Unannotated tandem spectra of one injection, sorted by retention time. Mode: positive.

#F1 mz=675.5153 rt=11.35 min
291.195 | 3.99
319.223 | 11.71
320.227 | 7.65
355.287 | 4.09
419.279 | 4.64
445.294 | 2.97
585.449 | 4.91
587.465 | 4.53
673.501 | 73.39
675.517 | 100.00

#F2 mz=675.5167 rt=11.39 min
291.193 | 6.34
293.207 | 3.07
319.226 | 7.57
320.230 | 2.77
321.240 | 5.15
355.286 | 5.35
419.280 | 3.86
447.309 | 6.36
585.448 | 4.25
587.464 | 6.98
673.503 | 67.92
675.517 | 100.00

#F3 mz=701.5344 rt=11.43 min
291.193 | 6.60
293.212 | 6.60
319.236 | 4.99
381.309 | 3.85
383.316 | 5.10
419.276 | 5.87
698.443 | 4.22
698.495 | 3.89
699.516 | 94.34
701.532 | 100.00

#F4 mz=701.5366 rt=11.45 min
291.191 | 6.50
317.206 | 6.13
417.263 | 4.38
419.284 | 4.28
575.391 | 4.48
611.469 | 6.37
613.481 | 5.52
699.434 | 4.18
699.517 | 100.00
701.535 | 83.89

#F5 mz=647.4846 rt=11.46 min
447.292 | 25.86
647.483 | 100.00

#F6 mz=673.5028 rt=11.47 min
291.192 | 7.18
319.224 | 17.81
320.227 | 4.21
355.282 | 3.94
379.281 | 1.77
383.316 | 1.77
417.267 | 4.20
419.276 | 1.39
445.294 | 6.30
446.295 | 1.68
563.470 | 1.58
585.448 | 10.94
586.455 | 4.82
673.504 | 100.00

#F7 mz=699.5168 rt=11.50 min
261.223 | 3.34
291.195 | 5.84
317.209 | 12.24
319.226 | 10.66
381.300 | 2.92
383.316 | 8.14
405.303 | 3.65
409.333 | 3.00
445.294 | 5.89
611.461 | 10.27
612.469 | 3.20
613.477 | 3.26
614.484 | 3.14
699.517 | 100.00

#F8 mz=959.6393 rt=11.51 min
110.094 | 7.28
117.089 | 6.12
533.327 | 5.44
649.417 | 8.50
707.459 | 10.88
823.541 | 6.05
882.578 | 6.40
957.655 | 5.37
959.639 | 100.00

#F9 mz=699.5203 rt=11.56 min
261.225 | 3.65
317.206 | 13.42
318.214 | 4.52
319.222 | 12.15
383.323 | 7.29
405.300 | 4.74
409.331 | 3.54
417.254 | 3.39
443.278 | 7.99
445.288 | 6.42
612.462 | 2.95
613.482 | 6.46
639.493 | 3.25
699.518 | 100.00

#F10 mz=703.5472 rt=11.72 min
293.209 | 10.25
295.223 | 5.98
319.224 | 5.52
321.247 | 7.00
409.331 | 7.35
613.477 | 8.54
615.491 | 5.90
700.519 | 5.23
701.465 | 6.54
701.534 | 100.00
703.549 | 94.29

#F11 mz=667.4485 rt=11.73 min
652.100 | 4.80
665.528 | 5.10
667.447 | 100.00

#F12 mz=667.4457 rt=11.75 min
496.270 | 8.17
552.327 | 4.96
652.109 | 4.89
664.468 | 5.79
667.453 | 100.00

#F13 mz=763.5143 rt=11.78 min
101.071 | 100.00
102.075 | 6.17
120.966 | 21.83
164.008 | 54.64
439.221 | 4.44
599.504 | 29.71
600.506 | 8.43
601.514 | 4.24
621.483 | 41.28
622.486 | 15.91
623.488 | 4.31
719.459 | 24.80
720.462 | 7.81
763.511 | 18.76

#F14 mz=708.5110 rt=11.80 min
439.207 | 9.66
495.266 | 62.35
496.271 | 20.41
551.329 | 86.96
552.333 | 31.40
553.335 | 4.58
607.392 | 100.00
608.395 | 41.82
609.397 | 7.18
663.453 | 84.77
664.456 | 38.31
665.458 | 8.62

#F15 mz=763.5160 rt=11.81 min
101.071 | 100.00
102.074 | 4.74
120.966 | 6.70
164.009 | 20.83
599.502 | 12.87
600.505 | 4.35
621.483 | 18.80
622.487 | 6.09
719.460 | 13.46
720.463 | 4.10
763.507 | 10.43

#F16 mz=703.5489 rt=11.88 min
283.264 | 4.24
319.224 | 13.11
321.245 | 5.35
383.315 | 6.68
445.291 | 4.47
613.481 | 5.17
615.497 | 5.83
701.534 | 83.59
703.549 | 100.00

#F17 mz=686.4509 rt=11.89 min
233.175 | 4.18
417.245 | 3.95
423.766 | 4.90
452.281 | 7.27
481.306 | 4.04
601.483 | 3.66
650.419 | 4.52
671.114 | 7.56
686.450 | 100.00

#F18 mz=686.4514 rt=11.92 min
452.280 | 5.60
467.308 | 3.83
591.373 | 4.97
629.476 | 5.60
671.786 | 4.97
686.451 | 100.00

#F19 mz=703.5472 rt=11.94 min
319.226 | 11.29
320.226 | 3.40
321.238 | 3.17
383.319 | 4.71
447.309 | 5.47
613.476 | 3.05
615.499 | 4.79
616.503 | 3.30
632.561 | 9.95
633.567 | 6.75
701.532 | 72.31
703.547 | 100.00

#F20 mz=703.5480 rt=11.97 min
319.223 | 16.47
321.241 | 4.33
383.317 | 7.10
445.292 | 7.20
613.481 | 5.49
701.533 | 100.00
703.548 | 61.62

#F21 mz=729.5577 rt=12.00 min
319.229 | 11.72
320.224 | 4.34
321.239 | 4.65
445.293 | 6.93
447.300 | 4.69
563.462 | 4.79
639.493 | 5.07
685.433 | 6.51
727.548 | 100.00
729.564 | 73.73

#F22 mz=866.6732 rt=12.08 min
533.250 | 6.37
592.264 | 4.66
593.274 | 13.12
594.290 | 3.94
802.542 | 2.70
863.490 | 8.00
863.555 | 2.27
864.506 | 4.06
864.570 | 5.66
866.671 | 100.00

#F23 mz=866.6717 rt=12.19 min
146.987 | 1.74
533.254 | 15.82
534.257 | 3.62
592.270 | 13.54
593.275 | 32.52
594.280 | 6.77
619.473 | 2.26
641.514 | 2.11
802.537 | 3.77
803.538 | 1.64
863.494 | 14.60
863.574 | 2.01
864.495 | 6.54
866.670 | 100.00

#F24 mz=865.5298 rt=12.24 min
533.255 | 45.63
534.264 | 12.08
583.258 | 5.88
591.265 | 8.75
592.268 | 30.10
593.274 | 77.05
594.276 | 35.99
595.291 | 7.99
607.260 | 6.26
802.543 | 10.41
863.498 | 51.37
865.528 | 100.00

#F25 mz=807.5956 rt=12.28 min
146.980 | 6.47
339.290 | 3.00
523.326 | 11.02
525.329 | 6.07
599.500 | 2.90
620.477 | 5.66
621.480 | 5.16
676.580 | 7.15
745.473 | 5.09
803.550 | 4.21
804.540 | 7.01
805.554 | 6.77
806.048 | 6.74
807.597 | 100.00

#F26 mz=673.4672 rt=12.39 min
349.228 | 4.77
603.494 | 8.59
604.501 | 5.40
605.475 | 100.00
606.479 | 33.13
607.466 | 11.67
669.927 | 5.21

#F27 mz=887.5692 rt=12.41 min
593.272 | 2.02
887.569 | 100.00

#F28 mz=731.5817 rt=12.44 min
319.217 | 4.53
321.240 | 7.51
323.255 | 5.05
411.354 | 4.82
445.288 | 5.28
595.469 | 4.99
727.974 | 5.39
728.546 | 4.42
729.568 | 62.89
731.578 | 100.00

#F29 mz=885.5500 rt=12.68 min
283.020 | 1.79
825.520 | 1.40
885.551 | 100.00

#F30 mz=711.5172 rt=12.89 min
573.461 | 5.53
643.526 | 100.00
644.530 | 52.00
645.516 | 9.09
645.538 | 11.51
646.539 | 6.04
709.541 | 5.21
711.513 | 9.79

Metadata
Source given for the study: food metagenome
Acquired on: maXis
Sample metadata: material: Peas_green_cooked_NS_as_to_form_NS_as_to_fat_added_in_cooking; method: C18 reverse phase UHPLC, ESI positive, Bruker maXis impact HD; setting: solid material, frozen; extract: ethanol-water (19:1); food category: food_source_plant
Dataset: GFOP - Food - Beverage - Data set 1
Accession: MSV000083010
